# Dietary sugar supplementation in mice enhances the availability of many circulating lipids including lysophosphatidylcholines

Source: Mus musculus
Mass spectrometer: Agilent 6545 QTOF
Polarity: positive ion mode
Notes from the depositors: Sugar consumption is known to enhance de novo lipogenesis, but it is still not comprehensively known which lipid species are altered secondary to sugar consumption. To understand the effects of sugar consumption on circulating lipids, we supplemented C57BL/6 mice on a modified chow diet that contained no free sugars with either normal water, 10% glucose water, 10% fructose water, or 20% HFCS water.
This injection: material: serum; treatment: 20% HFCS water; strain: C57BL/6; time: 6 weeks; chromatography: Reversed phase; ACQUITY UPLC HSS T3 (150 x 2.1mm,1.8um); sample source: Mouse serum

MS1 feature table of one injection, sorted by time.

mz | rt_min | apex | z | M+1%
818.1 | 15.81 | 1.1e3 | - | -
776.6 | 15.81 | 7.6e2 | - | -
1265.3 | 15.81 | 3.1e2 | - | -
1221.3 | 15.81 | 3.0e2 | - | -
1261.3 | 15.81 | 3.0e2 | - | -
1634.6 | 15.82 | 1.4e3 | 1 | 78
817.6 | 15.82 | 1.1e3 | 1 | 68
890.5 | 15.82 | 3.1e2 | - | -
1623.6 | 15.83 | 4.2e2 | 1 | 116
1274.8 | 15.83 | 4.1e2 | - | -
1331.8 | 15.83 | 4.0e2 | - | -
1266.3 | 15.83 | 3.9e2 | - | -
1220.8 | 15.83 | 3.9e2 | - | -
1260.8 | 15.83 | 3.7e2 | - | -
826.0 | 15.83 | 3.1e2 | - | -
1233.3 | 15.83 | 7.5e2 | - | -
928.0 | 15.83 | 4.7e2 | - | -
1319.8 | 15.83 | 4.4e2 | - | -
1274.3 | 15.83 | 4.3e2 | - | -
1330.3 | 15.83 | 4.1e2 | 1 | 122
938.5 | 15.83 | 3.8e2 | - | -
1342.3 | 15.83 | 3.5e2 | - | -
318.3 | 15.84 | 6.7e2 | - | -
939.0 | 15.84 | 4.6e2 | - | -
1265.8 | 15.84 | 4.5e2 | - | -
707.5 | 15.84 | 3.6e2 | - | -
770.6 | 15.85 | 5.7e2 | 1 | 45
825.5 | 15.85 | 3.2e2 | - | -
1048.5 | 15.87 | 5.4e2 | - | -
886.5 | 15.87 | 1.2e3 | 1 | 59
706.5 | 15.87 | 9.2e2 | - | -
927.5 | 15.87 | 4.7e2 | - | -
893.5 | 15.87 | 3.2e2 | - | -
1026.5 | 15.88 | 1.1e3 | 1 | 73
964.5 | 15.88 | 6.5e2 | - | -
888.5 | 15.89 | 6.0e2 | - | -
1006.5 | 15.89 | 4.3e2 | - | -
1245.3 | 15.89 | 3.3e2 | - | -
465.4 | 15.90 | 8.3e2 | - | -
487.4 | 15.90 | 6.1e2 | - | -
566.5 | 15.90 | 5.6e2 | - | -
1244.8 | 15.90 | 3.9e2 | - | -
1638.1 | 15.90 | 3.2e2 | 1 | 101
552.5 | 15.91 | 1.2e3 | 1 | 47
528.4 | 15.91 | 4.0e2 | - | -
981.5 | 15.91 | 3.7e2 | - | -
445.4 | 15.92 | 1.2e3 | 1 | 44
859.5 | 15.92 | 3.9e2 | - | -
1049.5 | 15.92 | 3.8e2 | - | -
485.4 | 15.92 | 3.5e2 | - | -
864.6 | 15.93 | 5.5e2 | - | -
660.5 | 15.93 | 3.2e2 | - | -
841.6 | 15.94 | 9.2e2 | 1 | 66
577.5 | 15.95 | 5.0e2 | - | -
698.6 | 15.95 | 4.3e2 | - | -
716.6 | 15.96 | 1.0e3 | 1 | 33
857.6 | 15.96 | 5.9e2 | - | -
850.3 | 15.96 | 3.6e2 | - | -
852.7 | 15.96 | 3.4e2 | - | -
738.6 | 15.97 | 1.9e3 | 1 | 45
871.5 | 15.97 | 9.7e2 | 1 | 47
842.1 | 15.97 | 8.5e2 | - | -
855.1 | 15.97 | 7.8e2 | - | -
851.3 | 15.97 | 3.5e2 | - | -
1052.5 | 15.97 | 6.5e2 | 1 | 62
199.0 | 15.97 | 4.9e2 | - | -
440.4 | 15.98 | 3.8e2 | - | -
870.5 | 15.99 | 1.9e3 | - | -
220.9 | 15.99 | 7.1e2 | - | -
922.6 | 16.00 | 1.7e3 | 1 | 61
939.5 | 16.00 | 1.4e3 | 1 | 52
1030.5 | 16.00 | 9.3e2 | 1 | 64
912.5 | 16.00 | 7.9e2 | - | -
751.6 | 16.00 | 7.8e2 | 1 | 44
1074.5 | 16.00 | 5.7e2 | - | -
990.5 | 16.00 | 3.5e2 | - | -
616.5 | 16.02 | 4.6e2 | - | -
283.3 | 16.03 | 6.9e2 | - | -
242.9 | 16.03 | 5.7e2 | - | -
754.5 | 16.04 | 2.0e3 | 1 | 49
284.3 | 16.04 | 3.7e2 | - | -
936.6 | 16.04 | 3.1e2 | - | -
454.4 | 16.05 | 4.6e2 | - | -
891.6 | 16.06 | 3.9e2 | - | -
672.4 | 16.06 | 3.2e2 | - | -
1107.5 | 16.07 | 4.3e2 | - | -
283.3 | 16.07 | 7.8e2 | - | -
1085.5 | 16.07 | 5.4e2 | - | -
704.6 | 16.08 | 5.8e2 | - | -
716.4 | 16.08 | 3.5e2 | - | -
925.5 | 16.09 | 1.3e3 | 1 | 43
770.6 | 16.09 | 8.3e2 | 1 | 49
860.6 | 16.09 | 6.7e2 | - | -
836.6 | 16.09 | 6.6e2 | - | -
757.6 | 16.09 | 3.9e2 | - | -
858.6 | 16.10 | 1.2e3 | 1 | 45
792.6 | 16.10 | 1.0e3 | - | -
625.6 | 16.10 | 3.5e2 | - | -
748.5 | 16.10 | 3.0e2 | - | -
786.6 | 16.11 | 2.0e3 | 1 | 23
703.6 | 16.11 | 1.5e3 | - | -
767.6 | 16.11 | 3.9e2 | - | -
430.4 | 16.12 | 6.5e2 | - | -
755.6 | 16.12 | 3.6e2 | - | -
603.5 | 16.12 | 3.3e2 | - | -
583.3 | 16.12 | 3.2e2 | - | -
332.3 | 16.12 | 5.0e2 | - | -
931.6 | 16.13 | 3.5e2 | - | -
851.6 | 16.15 | 3.8e2 | - | -
908.6 | 16.15 | 3.2e2 | - | -
930.6 | 16.15 | 3.1e2 | - | -
1669.1 | 16.16 | 1.1e3 | 1 | 89
1546.1 | 16.17 | 4.0e2 | 1 | 119
787.6 | 16.17 | 6.3e2 | - | -
1514.1 | 16.17 | 5.2e2 | 1 | 89
1614.1 | 16.17 | 3.7e2 | 1 | 122
883.7 | 16.17 | 3.1e2 | - | -
1691.1 | 16.18 | 4.5e2 | 1 | 120
840.6 | 16.19 | 1.2e3 | 1 | 64
826.6 | 16.19 | 1.2e3 | 1 | 55
761.6 | 16.19 | 5.9e2 | - | -
794.1 | 16.20 | 9.9e2 | - | -
1195.3 | 16.21 | 7.3e2 | - | -
1259.3 | 16.21 | 3.9e2 | - | -
1195.8 | 16.21 | 1.2e3 | 1 | 48
793.6 | 16.21 | 1.2e3 | - | -
1591.2 | 16.21 | 9.1e2 | - | -
788.5 | 16.21 | 3.1e2 | - | -
1196.3 | 16.22 | 9.4e2 | - | -
1208.8 | 16.22 | 5.3e2 | - | -
855.6 | 16.22 | 4.9e2 | - | -
1586.1 | 16.23 | 1.3e3 | 1 | 109
1208.3 | 16.23 | 4.1e2 | - | -
980.5 | 16.24 | 1.5e3 | 1 | 52
385.3 | 16.24 | 1.1e3 | - | -
862.5 | 16.24 | 7.4e2 | 1 | 50
528.4 | 16.24 | 4.4e2 | - | -
940.5 | 16.24 | 3.6e2 | - | -
1002.5 | 16.25 | 6.5e2 | 1 | 58
1024.5 | 16.25 | 3.2e2 | - | -
828.6 | 16.26 | 1.1e3 | 1 | 66
1613.1 | 16.26 | 6.1e2 | - | -
891.5 | 16.26 | 4.4e2 | - | -
603.5 | 16.27 | 1.8e3 | 1 | 42
817.6 | 16.27 | 1.1e3 | 1 | 60
818.1 | 16.27 | 1.1e3 | - | -
885.5 | 16.27 | 1.1e3 | 1 | 49
332.3 | 16.27 | 5.9e2 | - | -
880.6 | 16.28 | 1.0e3 | 1 | 47
863.6 | 16.28 | 8.0e2 | 1 | 50
831.1 | 16.28 | 5.0e2 | - | -
866.6 | 16.28 | 3.7e2 | - | -
716.4 | 16.28 | 3.6e2 | - | -
907.5 | 16.28 | 3.6e2 | - | -
723.6 | 16.29 | 1.2e3 | - | -
915.5 | 16.29 | 7.7e2 | 1 | 78
1612.1 | 16.29 | 4.5e2 | - | -
846.5 | 16.30 | 1.4e3 | 1 | 51
898.6 | 16.30 | 1.3e3 | 1 | 60
792.6 | 16.30 | 7.0e2 | - | -
1197.3 | 16.30 | 5.0e2 | - | -
1592.2 | 16.30 | 4.6e2 | - | -
793.1 | 16.31 | 1.1e3 | - | -
705.6 | 16.31 | 9.6e2 | 1 | 48
1006.5 | 16.31 | 6.9e2 | - | -
821.6 | 16.31 | 8.5e2 | - | -
522.6 | 16.31 | 5.1e2 | - | -
1616.2 | 16.31 | 4.7e2 | 1 | 97
572.4 | 16.31 | 4.4e2 | - | -
837.6 | 16.31 | 3.5e2 | - | -
703.6 | 16.31 | 3.3e2 | - | -
1028.5 | 16.32 | 3.5e2 | - | -
1530.1 | 16.32 | 3.5e2 | 1 | 96
790.5 | 16.33 | 1.8e3 | 1 | 45
806.1 | 16.33 | 1.5e3 | 1 | 32
1588.1 | 16.33 | 1.0e3 | 1 | 104
1209.9 | 16.33 | 5.2e2 | - | -
917.5 | 16.33 | 3.2e2 | - | -
1184.8 | 16.34 | 1.3e3 | - | -
1481.1 | 16.34 | 1.1e3 | 1 | 51
1184.3 | 16.34 | 8.7e2 | - | -
1209.3 | 16.34 | 4.0e2 | 1 | 115
738.5 | 16.34 | 3.7e2 | - | -
682.6 | 16.35 | 1.1e3 | - | -
1185.3 | 16.35 | 1.1e3 | - | -
802.6 | 16.35 | 7.4e2 | - | -
1562.1 | 16.35 | 5.7e2 | 1 | 125
660.5 | 16.35 | 3.4e2 | - | -
184.1 | 16.36 | 1.4e3 | - | -
1480.1 | 16.36 | 1.3e3 | - | -
957.5 | 16.36 | 8.3e2 | - | -
770.6 | 16.36 | 8.0e2 | - | -
520.5 | 16.36 | 6.0e2 | - | -
795.1 | 16.36 | 5.1e2 | - | -
795.6 | 16.36 | 4.6e2 | - | -
538.5 | 16.36 | 3.6e2 | - | -
770.1 | 16.37 | 1.4e3 | - | -
1538.6 | 16.37 | 7.0e2 | 1 | 70
1171.8 | 16.37 | 5.7e2 | - | -
683.6 | 16.37 | 5.6e2 | - | -
1193.8 | 16.37 | 5.1e2 | - | -
1563.6 | 16.37 | 4.9e2 | 1 | 79
1202.3 | 16.37 | 3.5e2 | - | -
1194.3 | 16.37 | 3.5e2 | - | -
1258.3 | 16.37 | 3.2e2 | 1 | 88
1148.3 | 16.37 | 3.1e2 | - | -
1160.8 | 16.38 | 1.0e3 | - | -
1159.3 | 16.40 | 1.8e3 | 1 | 102
1171.3 | 16.40 | 4.7e2 | - | -
1148.8 | 16.40 | 4.6e2 | - | -
1258.8 | 16.40 | 3.2e2 | - | -
769.6 | 16.41 | 1.6e3 | - | -
1189.3 | 16.41 | 3.7e2 | - | -
1193.3 | 16.41 | 3.2e2 | - | -
956.5 | 16.41 | 1.6e3 | - | -
817.6 | 16.42 | 4.4e2 | - | -
879.5 | 16.42 | 3.5e2 | - | -
840.5 | 16.43 | 4.8e2 | - | -
865.5 | 16.44 | 1.9e3 | - | -
1428.9 | 16.44 | 9.3e2 | - | -
1430.9 | 16.44 | 3.4e2 | - | -
1201.8 | 16.44 | 3.0e2 | - | -
978.5 | 16.45 | 9.5e2 | 1 | 54
1451.8 | 16.45 | 6.2e2 | 1 | 45
1172.3 | 16.45 | 5.7e2 | - | -
1172.8 | 16.46 | 6.3e2 | - | -
1000.5 | 16.46 | 4.3e2 | - | -
838.5 | 16.47 | 9.1e2 | 1 | 48
1450.8 | 16.47 | 7.2e2 | - | -
716.4 | 16.47 | 3.2e2 | - | -
1173.3 | 16.48 | 5.6e2 | - | -
332.3 | 16.50 | 4.5e2 | - | -
866.5 | 16.51 | 9.3e2 | - | -
783.1 | 16.51 | 4.0e2 | - | -
794.1 | 16.51 | 1.5e3 | - | -
876.6 | 16.51 | 4.6e2 | - | -
1542.1 | 16.52 | 9.5e2 | 1 | 98
807.1 | 16.52 | 8.2e2 | - | -
1429.9 | 16.52 | 6.6e2 | - | -
603.5 | 16.52 | 5.1e2 | - | -
1454.9 | 16.52 | 4.5e2 | 1 | 85
842.6 | 16.53 | 7.6e2 | 1 | 57
718.6 | 16.53 | 4.8e2 | - | -
1026.5 | 16.53 | 4.3e2 | - | -
791.6 | 16.54 | 1.3e3 | - | -
875.6 | 16.54 | 1.0e3 | - | -
717.6 | 16.54 | 5.8e2 | - | -
748.5 | 16.54 | 5.7e2 | - | -
1590.1 | 16.54 | 5.6e2 | 1 | 109
1185.9 | 16.55 | 1.4e3 | 1 | 44
1185.4 | 16.55 | 1.0e3 | 1 | 83
1568.2 | 16.55 | 7.7e2 | 1 | 108
1197.9 | 16.55 | 5.2e2 | - | -
842.6 | 16.55 | 1.4e3 | 1 | 32
1198.4 | 16.55 | 9.8e2 | 1 | 83
812.6 | 16.55 | 6.6e2 | 1 | 54
908.6 | 16.55 | 6.4e2 | - | -
762.5 | 16.56 | 1.2e3 | 1 | 39
1198.9 | 16.56 | 8.3e2 | - | -
756.6 | 16.56 | 5.0e2 | - | -
754.5 | 16.56 | 4.6e2 | - | -
867.5 | 16.56 | 4.6e2 | - | -
722.6 | 16.56 | 4.3e2 | - | -
764.6 | 16.56 | 4.1e2 | - | -
803.6 | 16.56 | 4.0e2 | - | -
1210.9 | 16.56 | 3.5e2 | - | -
904.6 | 16.56 | 3.5e2 | - | -
627.5 | 16.56 | 3.2e2 | - | -
339.3 | 16.56 | 3.1e2 | - | -
732.6 | 16.57 | 1.8e3 | - | -
843.6 | 16.57 | 7.3e2 | - | -
828.6 | 16.57 | 6.8e2 | 1 | 52
829.6 | 16.58 | 1.1e3 | - | -
724.5 | 16.58 | 9.5e2 | 1 | 58
731.6 | 16.58 | 8.7e2 | 1 | 56
673.6 | 16.58 | 8.3e2 | 1 | 46
795.6 | 16.58 | 7.0e2 | - | -
838.6 | 16.58 | 6.8e2 | - | -
710.5 | 16.58 | 4.6e2 | - | -
817.6 | 16.59 | 1.7e3 | - | -
698.6 | 16.59 | 1.4e3 | 1 | 60
720.6 | 16.59 | 1.0e3 | 1 | 38
762.6 | 16.59 | 9.7e2 | - | -
502.4 | 16.59 | 8.7e2 | - | -
1087.5 | 16.59 | 6.4e2 | - | -
283.3 | 16.60 | 1.5e3 | - | -
933.5 | 16.60 | 1.1e3 | 1 | 42
625.5 | 16.60 | 8.0e2 | 1 | 46
220.9 | 16.60 | 6.4e2 | - | -
175.1 | 16.60 | 4.1e2 | - | -
580.5 | 16.60 | 3.5e2 | - | -
828.6 | 16.60 | 1.9e3 | - | -
409.3 | 16.60 | 1.5e3 | 1 | 34
846.6 | 16.60 | 1.4e3 | 1 | 53
159.0 | 16.60 | 1.1e3 | - | -
641.5 | 16.60 | 7.1e2 | 1 | 49
935.6 | 16.60 | 7.1e2 | 1 | 71
930.6 | 16.60 | 6.6e2 | - | -
703.6 | 16.60 | 5.3e2 | - | -
1109.5 | 16.60 | 4.9e2 | - | -
479.4 | 16.60 | 3.4e2 | - | -
708.6 | 16.60 | 3.0e2 | - | -
619.4 | 16.61 | 1.0e3 | 1 | 51
1503.9 | 16.61 | 9.0e2 | 1 | 45
927.5 | 16.61 | 5.3e2 | - | -
161.1 | 16.61 | 5.2e2 | - | -
177.0 | 16.62 | 1.8e3 | - | -
256.3 | 16.62 | 1.3e3 | - | -
856.6 | 16.62 | 1.2e3 | - | -
746.6 | 16.62 | 1.0e3 | - | -
558.5 | 16.62 | 6.6e2 | - | -
559.5 | 16.62 | 4.5e2 | - | -
704.5 | 16.62 | 4.2e2 | - | -
338.3 | 16.63 | 1.3e3 | - | -
1480.9 | 16.63 | 1.2e3 | 1 | 69
390.4 | 16.63 | 1.1e3 | - | -
199.0 | 16.63 | 9.6e2 | - | -
582.5 | 16.63 | 7.7e2 | 1 | 58
284.3 | 16.63 | 5.8e2 | - | -
386.4 | 16.63 | 4.8e2 | - | -
855.6 | 16.63 | 4.3e2 | - | -
931.6 | 16.63 | 3.7e2 | - | -
818.6 | 16.64 | 1.7e3 | - | -
1502.9 | 16.64 | 1.0e3 | - | -
280.3 | 16.64 | 9.5e2 | - | -
625.6 | 16.64 | 8.5e2 | - | -
858.6 | 16.64 | 7.1e2 | 1 | 46
385.3 | 16.64 | 6.2e2 | - | -
839.6 | 16.64 | 4.2e2 | - | -
857.6 | 16.65 | 6.9e2 | - | -
860.6 | 16.65 | 3.9e2 | - | -
788.5 | 16.65 | 1.5e3 | 1 | 54
383.3 | 16.65 | 7.7e2 | - | -
831.1 | 16.65 | 4.9e2 | - | -
603.5 | 16.65 | 3.3e2 | - | -
846.5 | 16.66 | 1.9e3 | 1 | 51
915.5 | 16.66 | 7.7e2 | - | -
1476.9 | 16.66 | 3.3e2 | 1 | 76
788.6 | 16.67 | 1.1e3 | 1 | 77
819.6 | 16.67 | 1.0e3 | - | -
1210.9 | 16.67 | 5.1e2 | - | -
1198.4 | 16.67 | 4.9e2 | 1 | 69
1211.4 | 16.67 | 4.8e2 | - | -
1006.5 | 16.67 | 3.7e2 | - | -
888.5 | 16.67 | 3.6e2 | - | -
1197.9 | 16.67 | 3.1e2 | - | -
898.6 | 16.68 | 8.5e2 | 1 | 62
819.1 | 16.68 | 8.5e2 | - | -
1454.9 | 16.68 | 4.8e2 | 1 | 83
866.6 | 16.68 | 3.8e2 | 1 | 60
853.6 | 16.69 | 3.4e2 | - | -
1198.9 | 16.70 | 4.3e2 | - | -
1210.4 | 16.70 | 4.3e2 | - | -
738.5 | 16.70 | 3.7e2 | - | -
535.4 | 16.70 | 3.0e2 | - | -
1592.2 | 16.70 | 5.9e2 | 1 | 78
842.6 | 16.71 | 9.4e2 | - | -
1568.2 | 16.73 | 7.6e2 | 1 | 89
1590.1 | 16.73 | 5.0e2 | 1 | 107
1026.5 | 16.73 | 4.6e2 | - | -
982.5 | 16.74 | 9.5e2 | 1 | 52
942.5 | 16.74 | 5.0e2 | - | -
807.1 | 16.75 | 1.2e3 | 1 | 34
1004.5 | 16.75 | 8.4e2 | - | -
893.5 | 16.75 | 5.9e2 | - | -
864.5 | 16.75 | 1.1e3 | - | -
358.3 | 16.75 | 6.7e2 | - | -
841.6 | 16.76 | 5.2e2 | - | -
805.5 | 16.77 | 5.1e2 | - | -
1005.5 | 16.78 | 3.8e2 | - | -
789.6 | 16.79 | 3.9e2 | - | -
1027.5 | 16.79 | 3.5e2 | - | -
840.6 | 16.81 | 8.7e2 | - | -
788.6 | 16.85 | 8.5e2 | - | -
469.4 | 16.85 | 3.3e2 | - | -
724.6 | 16.85 | 6.1e2 | 1 | 54
890.5 | 16.85 | 4.5e2 | - | -
849.7 | 16.85 | 3.9e2 | - | -
820.1 | 16.85 | 3.5e2 | - | -
742.5 | 16.86 | 4.9e2 | - | -
918.6 | 16.86 | 4.2e2 | - | -
445.4 | 16.87 | 5.4e2 | - | -
511.4 | 16.88 | 4.6e2 | - | -
807.6 | 16.89 | 4.6e2 | - | -
936.6 | 16.89 | 3.2e2 | - | -
917.6 | 16.89 | 6.4e2 | - | -
242.9 | 16.89 | 6.2e2 | - | -
660.5 | 16.89 | 5.1e2 | - | -
900.6 | 16.90 | 7.8e2 | - | -
264.9 | 16.90 | 3.6e2 | - | -
528.4 | 16.94 | 4.3e2 | - | -
937.6 | 16.94 | 3.0e2 | - | -
908.6 | 16.96 | 1.1e3 | 1 | 33
796.5 | 16.97 | 1.1e3 | - | -
990.7 | 16.97 | 5.6e2 | 1 | 74
976.7 | 16.99 | 1.0e3 | 1 | 48
652.6 | 16.99 | 4.3e2 | - | -
927.4 | 16.99 | 5.3e2 | 1 | 56
868.7 | 16.99 | 4.2e2 | - | -
1109.5 | 16.99 | 4.0e2 | - | -
